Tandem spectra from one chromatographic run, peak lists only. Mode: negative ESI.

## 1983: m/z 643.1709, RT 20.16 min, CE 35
ABUNDANT | 567.258 585.217 627.186
LESS ABUNDANT | 453.170 513.183 541.082
LOW ABUNDANCE | 303.113 304.122 323.072 381.427 481.129 499.021 581.222 626.076

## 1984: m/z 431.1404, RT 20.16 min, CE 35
ABUNDANT | 341.058 384.857
LESS ABUNDANT | 133.020 251.019 263.012 275.218 311.140 330.718 332.990 387.181 390.961 400.899 412.764 415.185

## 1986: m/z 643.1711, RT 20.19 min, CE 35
ABUNDANT | 539.265 625.221
LESS ABUNDANT | 303.178 321.058 479.113 497.134
LOW ABUNDANCE | 216.997 437.312

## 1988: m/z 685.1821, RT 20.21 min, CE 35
ABUNDANT | 667.183
LESS ABUNDANT | 521.169 581.202 625.209
LOW ABUNDANCE | 216.779 303.135 320.978 343.047 345.195 363.178 437.256 479.157 497.378 538.982

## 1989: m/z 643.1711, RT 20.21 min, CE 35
ABUNDANT | 513.203 585.204
LESS ABUNDANT | 453.219 540.801 541.405 567.262 603.317 627.128
LOW ABUNDANCE | 302.973 480.582 481.339 495.465 499.204 535.204

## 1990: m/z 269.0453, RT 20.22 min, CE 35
ABUNDANT | 223.056 225.093
LESS ABUNDANT | 132.994 149.138 151.012 183.159 201.058 227.036
LOW ABUNDANCE | 159.072 181.055 197.028 226.132 236.004 240.300

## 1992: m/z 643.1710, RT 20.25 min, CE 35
ABUNDANT | 539.222 625.147
LESS ABUNDANT | 303.048 479.108 497.247
LOW ABUNDANCE | 217.205 321.112 437.237 467.004

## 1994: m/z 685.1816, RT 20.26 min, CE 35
ABUNDANT | 667.100
LESS ABUNDANT | 345.099 363.082 521.112 581.222 625.299
LOW ABUNDANCE | 217.123 303.102 321.124 479.305 509.298 539.039 556.145 667.768

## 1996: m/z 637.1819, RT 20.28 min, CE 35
ABUNDANT | 503.291 545.283 618.671
LESS ABUNDANT | 461.051 475.070 619.410

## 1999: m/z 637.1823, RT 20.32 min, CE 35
ABUNDANT | 503.230
LESS ABUNDANT | 475.204
LOW ABUNDANCE | 239.087 439.866 460.910 500.866 505.059 600.967

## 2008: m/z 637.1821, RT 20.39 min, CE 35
ABUNDANT | 503.615 504.337 526.066
LESS ABUNDANT | 357.812 476.273
LOW ABUNDANCE | 505.375

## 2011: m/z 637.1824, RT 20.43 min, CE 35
ABUNDANT | 296.174 504.341 593.905 604.266
LESS ABUNDANT | 300.103 308.911 549.172 619.504

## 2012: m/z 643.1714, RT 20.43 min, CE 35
ABUNDANT | 540.265 626.132
LESS ABUNDANT | 302.973 480.146 498.162 538.872
LOW ABUNDANCE | 218.163 304.032 321.172 322.131 479.472 497.218 554.210 567.202

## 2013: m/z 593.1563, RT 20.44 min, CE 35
ABUNDANT | 503.278
LESS ABUNDANT | 505.209 547.013
LOW ABUNDANCE | 394.928 403.071 431.226 461.409 473.733 504.161 509.225 528.824 557.305 576.086

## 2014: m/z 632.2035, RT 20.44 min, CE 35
ABUNDANT | 503.221

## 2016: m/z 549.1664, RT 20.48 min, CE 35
ABUNDANT | 503.275

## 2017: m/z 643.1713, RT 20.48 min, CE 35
ABUNDANT | 540.194 626.138
LESS ABUNDANT | 303.062 479.042 480.025 539.284
LOW ABUNDANCE | 304.347 321.267 322.168 340.134 374.813 378.132 498.359 625.034

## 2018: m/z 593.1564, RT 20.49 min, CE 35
ABUNDANT | 503.221
LESS ABUNDANT | 262.188 323.228 495.184 546.903 557.114
LOW ABUNDANCE | 336.981 347.149 403.205 417.998 446.876 505.404 518.821 575.163

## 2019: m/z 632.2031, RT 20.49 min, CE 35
ABUNDANT | 503.133

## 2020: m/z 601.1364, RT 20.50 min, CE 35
ABUNDANT | 503.327
LOW ABUNDANCE | 420.039 555.075 556.452 583.150

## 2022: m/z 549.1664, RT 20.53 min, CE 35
ABUNDANT | 503.189
LOW ABUNDANCE | 503.810

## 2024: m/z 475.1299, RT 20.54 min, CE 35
ABUNDANT | 327.111 337.145 347.222 377.438 385.132 430.989
LESS ABUNDANT | 178.841 268.773 298.228 328.944 456.676

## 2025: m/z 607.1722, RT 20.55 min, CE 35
ABUNDANT | 341.046 503.440
LESS ABUNDANT | 248.907 343.226 363.233 403.448 459.401 496.047 560.641
LOW ABUNDANCE | 217.045 309.054 385.234 431.058 475.074

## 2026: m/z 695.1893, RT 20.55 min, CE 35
ABUNDANT | 503.274
LESS ABUNDANT | 431.856 609.945 651.135
LOW ABUNDANCE | 341.371 521.147 631.146

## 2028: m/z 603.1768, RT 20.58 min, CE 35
ABUNDANT | 471.131 543.256
LESS ABUNDANT | 411.249 525.261
LOW ABUNDANCE | 317.034 321.104 361.144 377.106 393.208 439.215 493.169 511.197 557.111 571.270

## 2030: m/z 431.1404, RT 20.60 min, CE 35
ABUNDANT | 132.949 341.169 385.185
LESS ABUNDANT | 268.975 313.823 369.036 391.036
LOW ABUNDANCE | 155.169 343.382 356.869 359.433 386.959 412.944

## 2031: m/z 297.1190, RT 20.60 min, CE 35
ABUNDANT | 134.995 136.072 160.882 162.028
LESS ABUNDANT | 88.902 101.012 112.918 113.974 118.919 142.879 144.085 179.021 179.939 254.133

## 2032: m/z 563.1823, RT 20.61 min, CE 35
ABUNDANT | 264.961 297.093
LESS ABUNDANT | 221.012 327.369 355.186 516.722 518.921
LOW ABUNDANCE | 188.182 341.207 374.942 388.275 459.004 517.328 545.130

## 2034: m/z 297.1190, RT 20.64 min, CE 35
ABUNDANT | 134.985 160.981
LESS ABUNDANT | 88.862 101.006 113.019 119.026 143.043 178.879
LOW ABUNDANCE | 86.993 97.007 117.082 130.962 148.922 159.021

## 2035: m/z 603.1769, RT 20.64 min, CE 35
ABUNDANT | 471.216 543.181
LESS ABUNDANT | 411.101 525.180
LOW ABUNDANCE | 317.045 339.224 361.187 377.263 379.091 393.192 439.169 493.224 511.108 571.245

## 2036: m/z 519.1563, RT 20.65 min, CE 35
ABUNDANT | 220.944 473.175
LESS ABUNDANT | 191.008 297.200 489.281
LOW ABUNDANCE | 188.125 238.825 292.940 311.132 321.100 339.337 359.353 415.166 501.023

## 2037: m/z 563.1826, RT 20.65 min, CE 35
ABUNDANT | 220.958 264.893 297.197 341.095
LESS ABUNDANT | 219.926 337.205 459.219 473.211 519.155 544.549
LOW ABUNDANCE | 356.201 465.177 479.169 532.397

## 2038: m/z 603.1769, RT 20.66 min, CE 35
ABUNDANT | 471.198 472.262 543.186 544.285
LESS ABUNDANT | 411.258 494.236 525.213 526.253
LOW ABUNDANCE | 412.139 439.179 440.274 512.228 571.239 572.437

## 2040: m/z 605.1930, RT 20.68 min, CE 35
ABUNDANT | 573.246
LESS ABUNDANT | 265.110 283.206 415.247
LOW ABUNDANCE | 247.129 317.116 329.113 397.281 485.244 511.172 529.168 544.295 555.222 587.320

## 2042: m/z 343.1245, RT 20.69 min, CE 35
ABUNDANT | 297.105
LOW ABUNDANCE | 178.921 180.115

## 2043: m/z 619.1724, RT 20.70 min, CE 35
ABUNDANT | 429.132 471.258 543.196 587.231
LESS ABUNDANT | 411.201 525.255 601.294
LOW ABUNDANCE | 317.168 361.147 393.305 453.233 507.316 569.213 575.349

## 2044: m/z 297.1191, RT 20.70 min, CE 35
ABUNDANT | 113.020 135.086 160.973 178.914
LESS ABUNDANT | 88.992 101.013 118.984 130.970 143.047 148.995
LOW ABUNDANCE | 97.013 116.920 124.913 158.897

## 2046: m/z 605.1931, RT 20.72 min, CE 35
ABUNDANT | 573.239
LESS ABUNDANT | 265.071 283.129 415.199
LOW ABUNDANCE | 215.101 317.180 329.173 397.170 511.418 529.246 544.217 545.245 555.231 587.254

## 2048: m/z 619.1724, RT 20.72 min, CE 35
ABUNDANT | 429.216 471.215 543.223 587.266
LESS ABUNDANT | 525.299 601.232
LOW ABUNDANCE | 317.121 361.204 393.218 411.242 453.221 493.263 569.205 575.293

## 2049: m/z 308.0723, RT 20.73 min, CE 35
ABUNDANT | 254.045 272.090 290.088
LESS ABUNDANT | 127.995 143.013 161.929 179.025
LOW ABUNDANCE | 197.148 210.158 215.201 233.108 242.100 255.136 273.221

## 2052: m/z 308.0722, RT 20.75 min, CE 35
ABUNDANT | 254.101 272.105 290.000
LESS ABUNDANT | 128.046 143.076 162.078 179.075
LOW ABUNDANCE | 197.051 210.204 215.050 233.085 255.138 273.108 274.236

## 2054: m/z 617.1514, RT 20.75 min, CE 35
ABUNDANT | 308.174
LESS ABUNDANT | 297.211 429.258 471.146 483.507
LOW ABUNDANCE | 337.256 345.863 381.322 408.784 451.327 455.198 469.397 487.262 585.119

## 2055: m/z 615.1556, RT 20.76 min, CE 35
ABUNDANT | 306.035 308.051 570.966
LESS ABUNDANT | 309.154 348.235 433.221 436.180 443.187 481.101 583.461 597.440
LOW ABUNDANCE | 336.927 433.876 441.310

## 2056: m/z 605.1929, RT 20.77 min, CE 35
ABUNDANT | 574.198
LESS ABUNDANT | 416.220 573.304
LOW ABUNDANCE | 265.142 266.082 283.249 284.199 318.010 398.212 415.381 486.300 512.407 546.279 588.283

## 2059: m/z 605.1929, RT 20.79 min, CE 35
ABUNDANT | 574.193
LESS ABUNDANT | 265.132 266.108 283.065 416.173 573.129
LOW ABUNDANCE | 284.132 344.078 397.006 415.165 512.188 530.224 546.253 588.197

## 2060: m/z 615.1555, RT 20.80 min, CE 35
ABUNDANT | 306.104 481.010 482.398 571.270 585.410 597.222
LESS ABUNDANT | 229.195 230.966 308.080 337.219 377.201 434.200 517.166 568.973

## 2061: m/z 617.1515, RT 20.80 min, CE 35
ABUNDANT | 297.094 308.154 363.014 380.905 483.207
LESS ABUNDANT | 213.792 278.954 320.820 361.123 429.359 441.068 487.217 491.082 572.967

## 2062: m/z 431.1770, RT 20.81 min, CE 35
ABUNDANT | 133.048
LESS ABUNDANT | 341.211 385.151
LOW ABUNDANCE | 210.017 294.150 298.222 342.116 342.761 355.039 377.224 392.992 401.121 412.717 413.409

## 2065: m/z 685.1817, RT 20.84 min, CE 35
ABUNDANT | 667.133
LESS ABUNDANT | 521.250 539.155 581.214 625.281
LOW ABUNDANCE | 303.047 321.076 345.116 362.972 479.281 509.093 511.177 569.429 642.998

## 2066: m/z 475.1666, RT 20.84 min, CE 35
ABUNDANT | 429.294
LESS ABUNDANT | 341.278
LOW ABUNDANCE | 132.850 268.188 269.000 346.039 364.903 366.945 385.324 428.693 443.068 456.988

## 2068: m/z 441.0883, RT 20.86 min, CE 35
ABUNDANT | 379.132 397.116
LESS ABUNDANT | 193.095 411.019
LOW ABUNDANCE | 136.987 160.968 170.790 271.998 304.124 309.228 337.357 341.284 395.102 423.167

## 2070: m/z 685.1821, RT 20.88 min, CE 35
ABUNDANT | 667.132
LESS ABUNDANT | 521.217 581.272 625.250
LOW ABUNDANCE | 217.055 303.162 321.054 345.015 363.123 423.178 539.078 622.639 643.446

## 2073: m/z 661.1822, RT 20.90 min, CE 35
ABUNDANT | 471.146 472.236 540.075 586.231 629.259 630.247
LESS ABUNDANT | 514.270 568.208 585.521 602.369 620.191 644.288
LOW ABUNDANCE | 513.212 584.711

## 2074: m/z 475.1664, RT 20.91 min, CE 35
ABUNDANT | 429.267
LOW ABUNDANCE | 246.202 251.235 256.056 318.862 322.947 337.149 346.346 371.037 385.393 413.007 445.041 456.956

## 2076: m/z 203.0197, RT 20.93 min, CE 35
ABUNDANT | 68.967 97.031 114.985 141.007
LESS ABUNDANT | 87.001 129.010 155.963 159.070 185.042
LOW ABUNDANCE | 72.905 78.963 112.982 157.013 158.053

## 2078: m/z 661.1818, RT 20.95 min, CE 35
ABUNDANT | 540.036 630.263
LESS ABUNDANT | 453.247 471.354 472.298 514.252 568.261 585.520 586.418 602.242 629.185 643.381 644.216
LOW ABUNDANCE | 513.222

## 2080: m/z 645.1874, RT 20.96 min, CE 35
ABUNDANT | 513.260 585.263
LESS ABUNDANT | 453.120 567.114 603.256
LOW ABUNDANCE | 321.817 379.020 423.475 435.354 440.841 470.951 506.834 541.221 549.165

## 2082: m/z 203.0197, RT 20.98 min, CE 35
ABUNDANT | 68.946 96.920 115.013 141.003
LESS ABUNDANT | 72.978 87.016 129.084 158.974 184.978
LOW ABUNDANCE | 78.940 110.943 113.021 116.955 156.064

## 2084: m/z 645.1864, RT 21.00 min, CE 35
ABUNDANT | 513.266 585.146
LESS ABUNDANT | 453.188 567.334 603.362
LOW ABUNDANCE | 359.176 393.149 471.123 535.458 555.175 568.412 580.843 585.764 627.025

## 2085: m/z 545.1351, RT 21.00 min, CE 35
ABUNDANT | 203.104
LESS ABUNDANT | 341.092 365.069 371.083 428.944 447.249 480.945 499.212 526.849
LOW ABUNDANCE | 210.268 333.980 401.073 424.905 485.238

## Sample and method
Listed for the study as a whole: Petroselinum crispum, blank sample
Acquired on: LTQ-FT (Thermo Fisher Scientific)
Run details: tissue: shoot; treatment: greenhouse grown, 34S labeled; cultivar: Paramount
Dataset: LC-MS analysis of parsley
